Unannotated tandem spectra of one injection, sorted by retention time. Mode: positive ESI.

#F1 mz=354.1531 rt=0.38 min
strong (>30%): 192.086
medium (5-30%): 81.020 174.075 175.080 188.090 191.077 193.089 205.095
weak (<5%): 147.066 264.108

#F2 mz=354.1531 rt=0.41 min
strong (>30%): 250.037 264.109 270.057 278.082 281.056
medium (5-30%): 338.016

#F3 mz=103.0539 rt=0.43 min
strong (>30%): 51.012 77.026
medium (5-30%): 78.028 79.029

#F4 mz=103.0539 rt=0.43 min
strong (>30%): 51.012
medium (5-30%): 50.004 52.017 75.009 77.027

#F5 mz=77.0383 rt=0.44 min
strong (>30%): 51.012 53.027
medium (5-30%): 50.003 50.976 52.007

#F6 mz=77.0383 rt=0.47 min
strong (>30%): 51.013
medium (5-30%): 52.019 53.025 62.037 62.951 63.010 63.985 73.998
weak (<5%): 50.004 54.020

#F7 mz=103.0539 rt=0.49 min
strong (>30%): 51.012
medium (5-30%): 50.004 52.014 77.026

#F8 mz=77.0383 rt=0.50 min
strong (>30%): 51.011
medium (5-30%): 50.003 52.011 52.019

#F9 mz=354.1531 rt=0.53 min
strong (>30%): 174.076 192.083 264.104
medium (5-30%): 131.030 175.085 193.089 241.039 265.114 324.074 336.118

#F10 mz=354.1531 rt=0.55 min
strong (>30%): 174.079 192.086 239.086 264.105 265.107 289.921
medium (5-30%): 136.032 148.018 181.787 260.906

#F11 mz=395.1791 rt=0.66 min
strong (>30%): 233.112
medium (5-30%): 174.074 226.001 234.109 234.131 249.098 271.014 276.120 305.133 307.151

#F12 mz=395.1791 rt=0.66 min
strong (>30%): 174.076 233.112
medium (5-30%): 107.036 147.066 160.096 175.078 188.091 234.118 246.119 247.132

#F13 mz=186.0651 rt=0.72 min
strong (>30%): 77.027 104.036 130.042 131.047 157.049 158.051
medium (5-30%): 87.011 134.056 138.018 184.032

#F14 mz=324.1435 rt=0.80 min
strong (>30%): 130.054 159.074 195.073 280.079 308.131
medium (5-30%): 89.051 151.122 193.039 216.096 282.021

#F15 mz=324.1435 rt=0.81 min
strong (>30%): 89.051 167.079 195.076 196.079
medium (5-30%): 110.064 111.029 130.051 180.056 224.105 296.140

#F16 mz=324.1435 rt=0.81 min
strong (>30%): 83.044 110.057 130.052
medium (5-30%): 58.016 136.061 138.050 150.118 170.052 170.067 248.007

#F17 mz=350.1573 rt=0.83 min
strong (>30%): 188.094 260.116 316.024
medium (5-30%): 69.059 71.041 81.020 98.047 231.126 261.116 332.134

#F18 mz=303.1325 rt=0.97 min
strong (>30%): 195.078 285.108
medium (5-30%): 123.071 137.096 159.002 189.005 196.077 199.072 207.073 286.108

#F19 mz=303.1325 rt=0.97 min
strong (>30%): 195.077 285.108
medium (5-30%): 128.985 196.082 207.077 215.061 225.087 267.096 286.112 287.113

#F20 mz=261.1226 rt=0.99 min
strong (>30%): 70.057 136.067
medium (5-30%): 91.046 107.044 114.065 137.071 147.031 198.047 218.110 233.125

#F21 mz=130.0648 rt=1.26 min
strong (>30%): 77.032 103.046
medium (5-30%): 57.030 58.059 60.073 78.022 78.033 102.035 104.048 128.039

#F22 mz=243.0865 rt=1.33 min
strong (>30%): 172.077 198.055 199.056
medium (5-30%): 118.049 120.068 132.038 145.067 173.079 201.070 217.122

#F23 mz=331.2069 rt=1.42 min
strong (>30%): 137.046 241.094 243.047 245.149 246.076 290.097 291.093 305.026 314.130 314.166

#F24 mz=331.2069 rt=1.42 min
strong (>30%): 100.096 121.053 173.043 215.090 215.111 228.095 246.096 286.975 315.100 316.141

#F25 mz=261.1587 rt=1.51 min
strong (>30%): 86.091 120.074 121.077 133.070 188.138 190.077 216.130 233.160
medium (5-30%): 178.067 191.073

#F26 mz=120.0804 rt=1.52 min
strong (>30%): 120.076
medium (5-30%): 65.033 77.033 93.065 94.033 103.049
weak (<5%): 64.971 81.064 92.046 104.051

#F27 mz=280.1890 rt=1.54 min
strong (>30%): 95.078 152.063 233.148 235.160 262.171 262.206
medium (5-30%): 109.053 138.044 169.097 253.124

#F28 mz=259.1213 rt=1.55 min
strong (>30%): 57.027 58.059 86.089 114.041 119.054 120.075 159.086 188.100 189.012 189.059

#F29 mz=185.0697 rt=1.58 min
strong (>30%): 85.021 104.079 105.063 121.057 143.061 157.052 160.100 167.046 172.077
medium (5-30%): 107.053

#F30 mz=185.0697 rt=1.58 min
strong (>30%): 57.063 70.059 72.071 121.056 130.058 132.074 141.056 167.053 169.064 185.067

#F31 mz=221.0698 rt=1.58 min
strong (>30%): 80.056 95.078 127.077 152.064 153.059 165.116 171.097 181.072 194.050 195.137

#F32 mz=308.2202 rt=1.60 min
strong (>30%): 308.216
medium (5-30%): 71.043 71.082 113.059 121.060 132.096 237.091 290.201 290.215 292.104

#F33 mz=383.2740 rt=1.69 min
strong (>30%): 383.276
medium (5-30%): 84.077 158.118 195.099 212.104 368.220
weak (<5%): 121.058 267.062 318.083 341.099

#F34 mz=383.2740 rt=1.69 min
strong (>30%): 383.276
medium (5-30%): 72.078 114.122 162.087 184.067 215.077 243.128 254.111 289.117 339.114

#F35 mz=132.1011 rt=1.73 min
strong (>30%): 58.063 59.070 73.026 77.037 107.044 132.099
medium (5-30%): 60.078 65.035 79.050 91.051

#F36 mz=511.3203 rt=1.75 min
strong (>30%): 511.314
medium (5-30%): 420.212 495.267
weak (<5%): 100.026 203.158 257.051 438.222 440.220 475.235 493.258

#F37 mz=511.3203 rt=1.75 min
strong (>30%): 511.314
medium (5-30%): 167.067 192.059 203.038 331.250 422.228 438.208 448.231 493.263 494.253

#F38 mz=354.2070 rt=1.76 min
strong (>30%): 55.045 105.057 154.021 168.033 192.122 196.059 224.093 225.100 336.185 337.190

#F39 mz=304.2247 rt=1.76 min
strong (>30%): 107.071 108.033 125.083 149.083
medium (5-30%): 111.068 175.132 184.113 226.093 286.181 290.137

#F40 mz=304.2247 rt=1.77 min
strong (>30%): 55.043 83.036 91.041 99.032 105.057 106.050 107.071 120.066 149.080 188.091

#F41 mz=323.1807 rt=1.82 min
strong (>30%): 323.182
medium (5-30%): 109.094 123.109 125.090 171.100 253.048 293.057 307.163
weak (<5%): 270.130 287.167

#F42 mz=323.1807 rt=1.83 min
strong (>30%): 81.063 115.084 154.110 306.105 323.177
medium (5-30%): 55.051 123.072 167.105 253.142 277.151

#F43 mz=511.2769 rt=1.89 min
strong (>30%): 493.263 511.280
medium (5-30%): 422.234 475.250 494.263 495.281
weak (<5%): 123.115 206.081 420.234 438.225

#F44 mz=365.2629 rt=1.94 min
strong (>30%): 57.031
medium (5-30%): 57.067 105.074 123.021 130.063 133.065 137.094 139.981 153.098 219.043

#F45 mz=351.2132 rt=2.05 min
strong (>30%): 351.210
medium (5-30%): 129.081
weak (<5%): 103.038 112.071 253.120 295.157 333.188 334.129 335.084

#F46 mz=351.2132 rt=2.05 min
strong (>30%): 351.210
medium (5-30%): 57.070 59.034 120.041 159.116 269.189 332.208 333.152
weak (<5%): 204.137 295.157

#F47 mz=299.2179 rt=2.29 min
strong (>30%): 284.096 299.219
medium (5-30%): 151.108 205.122 289.156

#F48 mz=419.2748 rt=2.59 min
strong (>30%): 52.989 57.058 82.997 111.026 112.036 142.043 279.099 419.278
medium (5-30%): 171.048 321.256

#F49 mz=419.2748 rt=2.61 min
strong (>30%): 57.056 89.047 127.139 133.071 392.173
medium (5-30%): 85.089 229.194 293.175 318.687 363.154

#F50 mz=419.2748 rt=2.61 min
strong (>30%): 71.074
medium (5-30%): 59.052 85.093 86.094 87.034 89.051 133.074 177.093 239.134 376.246

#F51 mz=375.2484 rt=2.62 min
strong (>30%): 57.059 71.072 113.126 133.072 195.109 357.203
medium (5-30%): 83.077 87.033 151.081 163.084

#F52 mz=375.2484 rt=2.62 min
strong (>30%): 57.060 85.090 89.049 133.071
medium (5-30%): 69.058 71.076 87.031 96.074 99.067 315.274

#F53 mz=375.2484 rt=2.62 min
strong (>30%): 57.059
medium (5-30%): 58.061 71.075 87.033 125.057 134.056 277.025
weak (<5%): 85.091 107.059 287.159

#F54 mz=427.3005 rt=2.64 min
strong (>30%): 427.301
weak (<5%): 271.145 411.301 411.316 413.309 413.332

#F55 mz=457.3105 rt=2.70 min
strong (>30%): 457.310
medium (5-30%): 167.103 177.109 401.370 440.275
weak (<5%): 342.770 415.198 439.346 442.330

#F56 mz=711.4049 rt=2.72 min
strong (>30%): 711.412
weak (<5%): 102.091 277.107 370.118 429.982 580.389 647.446 678.399 695.565 698.247

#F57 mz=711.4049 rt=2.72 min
strong (>30%): 711.408
weak (<5%): 157.132 173.916 392.939 439.353 503.310 539.236 612.311 655.347 665.465

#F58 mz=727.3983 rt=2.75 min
strong (>30%): 727.401
weak (<5%): 59.047 173.154 177.113 390.788 415.293 416.199 618.324 642.433 714.422

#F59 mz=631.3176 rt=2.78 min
strong (>30%): 631.320
medium (5-30%): 219.100
weak (<5%): 101.069 126.050 259.044 320.219 353.227 405.234 587.332 617.420

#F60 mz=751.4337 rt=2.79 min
strong (>30%): 751.438
medium (5-30%): 392.192 509.517 723.472
weak (<5%): 356.163 529.182 695.445 705.247 722.400 724.381

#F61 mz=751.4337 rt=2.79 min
strong (>30%): 751.439
medium (5-30%): 89.059 156.095 259.178 283.259 355.161 398.123 435.272 618.376 697.343

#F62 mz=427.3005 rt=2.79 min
strong (>30%): 427.302
medium (5-30%): 158.962 188.982 388.850
weak (<5%): 117.056 293.125 307.179 353.817 410.323 411.325

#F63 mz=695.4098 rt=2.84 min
strong (>30%): 695.417
medium (5-30%): 116.073 283.254
weak (<5%): 416.213 518.539 561.305 691.258 691.323 691.776 693.378

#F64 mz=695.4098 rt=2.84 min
strong (>30%): 695.412
medium (5-30%): 177.118 275.178
weak (<5%): 85.100 119.082 205.146 213.122 304.133 559.350 678.482

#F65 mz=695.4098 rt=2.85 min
strong (>30%): 695.411
medium (5-30%): 55.054 251.056 272.149 317.167 330.175 366.753 418.240
weak (<5%): 319.147 601.096

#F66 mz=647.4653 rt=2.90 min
strong (>30%): 242.288 647.471
medium (5-30%): 59.058 264.842 316.099 342.174 350.207 383.303 596.293 597.307

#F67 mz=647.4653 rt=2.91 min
strong (>30%): 59.062 69.072 71.083 83.087 211.128 231.171 250.037 320.194 589.351 647.460

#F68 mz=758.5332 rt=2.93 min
strong (>30%): 59.048 185.128 235.130 337.326 409.253 673.416 691.434 691.460 709.473 752.550

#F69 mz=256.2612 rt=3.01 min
strong (>30%): 57.071 203.107 256.259
medium (5-30%): 55.052 60.042 102.093 132.103 188.084 188.122 189.070

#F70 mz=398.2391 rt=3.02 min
strong (>30%): 398.243
weak (<5%): 83.086 91.079 119.042 245.155 335.270 343.193 353.310 357.353 383.281

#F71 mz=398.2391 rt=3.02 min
strong (>30%): 398.238
medium (5-30%): 175.009
weak (<5%): 87.022 121.068 123.079 125.130 175.112 191.120 203.149 353.152

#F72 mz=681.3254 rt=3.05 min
strong (>30%): 681.330
weak (<5%): 283.260 300.286 308.114 342.018 517.271 589.305 637.350 666.641 667.475

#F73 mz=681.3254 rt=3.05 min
strong (>30%): 681.329
medium (5-30%): 89.062 99.075 118.075 284.047 515.271 589.301 591.305 663.327 664.312

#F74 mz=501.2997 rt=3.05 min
strong (>30%): 501.302
weak (<5%): 281.053 467.365

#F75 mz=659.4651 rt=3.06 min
strong (>30%): 435.233 659.473
medium (5-30%): 126.108 288.814 625.534 625.560 626.589 644.432 645.421 651.456

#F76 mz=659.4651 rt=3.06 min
strong (>30%): 435.231
medium (5-30%): 133.083 251.163 278.291 311.182 316.108 453.247 501.260 551.326 659.464

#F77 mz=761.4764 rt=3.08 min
strong (>30%): 761.484
weak (<5%): 743.456

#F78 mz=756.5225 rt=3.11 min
strong (>30%): 756.530
medium (5-30%): 107.085 265.174 335.214 689.458
weak (<5%): 185.120 479.326 653.435 685.026 709.497

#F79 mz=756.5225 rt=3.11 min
strong (>30%): 756.525
medium (5-30%): 237.149 443.307 461.328 548.358 671.457 672.469 689.474 690.464 707.478

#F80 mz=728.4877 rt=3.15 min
strong (>30%): 87.046 89.054 119.087 185.114 203.130 319.198 447.322 662.446 664.436 713.550

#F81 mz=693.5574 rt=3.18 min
strong (>30%): 693.560
medium (5-30%): 437.246 653.431
weak (<5%): 119.087 318.270 436.243 519.373 608.418 653.480 661.484

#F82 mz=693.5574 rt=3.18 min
strong (>30%): 693.558
medium (5-30%): 119.087 385.289 435.233 436.236 437.246
weak (<5%): 70.035 81.029 135.082 501.347

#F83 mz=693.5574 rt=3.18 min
strong (>30%): 119.086 436.232 437.236 693.564
medium (5-30%): 109.096 127.998 129.055 131.068 435.239 438.242

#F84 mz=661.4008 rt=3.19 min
strong (>30%): 109.025 439.209 495.263
medium (5-30%): 161.125 267.122 298.091 385.162 469.358 551.333 646.291

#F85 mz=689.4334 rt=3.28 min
strong (>30%): 308.295 351.182 396.260 449.317 498.358 551.901 628.460 634.397 645.367
medium (5-30%): 169.192

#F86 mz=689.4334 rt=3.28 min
strong (>30%): 71.084 99.113 175.108 193.120 259.165 317.105 376.245 435.227 436.236 523.218

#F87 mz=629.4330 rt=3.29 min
strong (>30%): 629.438
medium (5-30%): 257.099 337.264 370.764 385.141 457.394
weak (<5%): 489.324 614.427

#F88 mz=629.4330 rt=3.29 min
strong (>30%): 629.434
medium (5-30%): 83.087 101.063 219.099 263.240 434.354 573.377 585.439 613.439 625.620

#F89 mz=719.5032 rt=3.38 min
strong (>30%): 719.508
medium (5-30%): 435.232
weak (<5%): 59.060 435.419 453.254 522.395 585.478 716.872 717.154 717.489

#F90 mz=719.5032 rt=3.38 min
strong (>30%): 435.234 719.510
medium (5-30%): 436.242
weak (<5%): 133.098

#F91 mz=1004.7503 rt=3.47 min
strong (>30%): 1004.755
medium (5-30%): 59.060 166.103 283.265 284.268
weak (<5%): 247.206 291.229 712.132 950.604 996.822

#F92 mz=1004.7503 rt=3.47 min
strong (>30%): 283.267 1004.753
medium (5-30%): 59.049 101.058 132.097 310.198 687.445 705.408 815.335 941.680

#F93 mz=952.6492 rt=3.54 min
strong (>30%): 952.658
medium (5-30%): 695.404 696.394 713.448 798.603 810.483
weak (<5%): 695.728 696.458 899.245 950.758

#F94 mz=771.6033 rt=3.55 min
strong (>30%): 771.612
medium (5-30%): 59.059 297.250 355.233 378.905 447.325 471.214 639.225 715.467 753.613

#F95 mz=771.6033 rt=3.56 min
strong (>30%): 771.603
medium (5-30%): 139.068 154.077 195.101 215.103 267.264 366.267 515.373 703.562 755.580

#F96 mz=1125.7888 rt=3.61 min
strong (>30%): 1125.793
medium (5-30%): 662.578 853.422
weak (<5%): 425.391 840.442 1017.527 1090.105 1118.777

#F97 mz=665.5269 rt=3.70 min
strong (>30%): 665.532
weak (<5%): 184.238 398.242 609.391

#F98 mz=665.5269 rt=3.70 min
strong (>30%): 665.533
medium (5-30%): 609.398
weak (<5%): 297.290 440.196 441.205 552.335 553.338 554.325 608.390 610.398

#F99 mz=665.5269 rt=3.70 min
strong (>30%): 665.532
medium (5-30%): 57.069 384.141 440.202 441.210 496.268 497.273 553.332
weak (<5%): 498.274 552.342

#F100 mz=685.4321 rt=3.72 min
strong (>30%): 685.440
weak (<5%): 685.145

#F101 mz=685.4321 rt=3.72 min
strong (>30%): 685.437
weak (<5%): 606.402

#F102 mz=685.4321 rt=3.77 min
strong (>30%): 685.438
weak (<5%): 685.729

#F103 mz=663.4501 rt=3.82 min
strong (>30%): 383.137 439.205 495.265 496.267
medium (5-30%): 57.070 327.076 440.202 497.270 551.324 552.340

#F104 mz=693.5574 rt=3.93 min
strong (>30%): 693.564
weak (<5%): 189.200 559.071 639.654 688.919

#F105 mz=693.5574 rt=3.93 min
strong (>30%): 693.563
weak (<5%): 87.041 342.342 357.040 403.258 431.382 493.335

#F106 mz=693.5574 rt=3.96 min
strong (>30%): 693.564
weak (<5%): 209.137 480.994 611.355 663.444 691.685

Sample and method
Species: Antarctic bacteria
Instrument: Agilent QTOF
Preparation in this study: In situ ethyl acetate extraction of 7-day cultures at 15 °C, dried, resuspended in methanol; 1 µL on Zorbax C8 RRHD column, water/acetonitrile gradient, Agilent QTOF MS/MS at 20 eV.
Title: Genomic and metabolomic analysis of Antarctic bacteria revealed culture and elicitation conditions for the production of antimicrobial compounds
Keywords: Metabolome, Antarctic, Bacteria
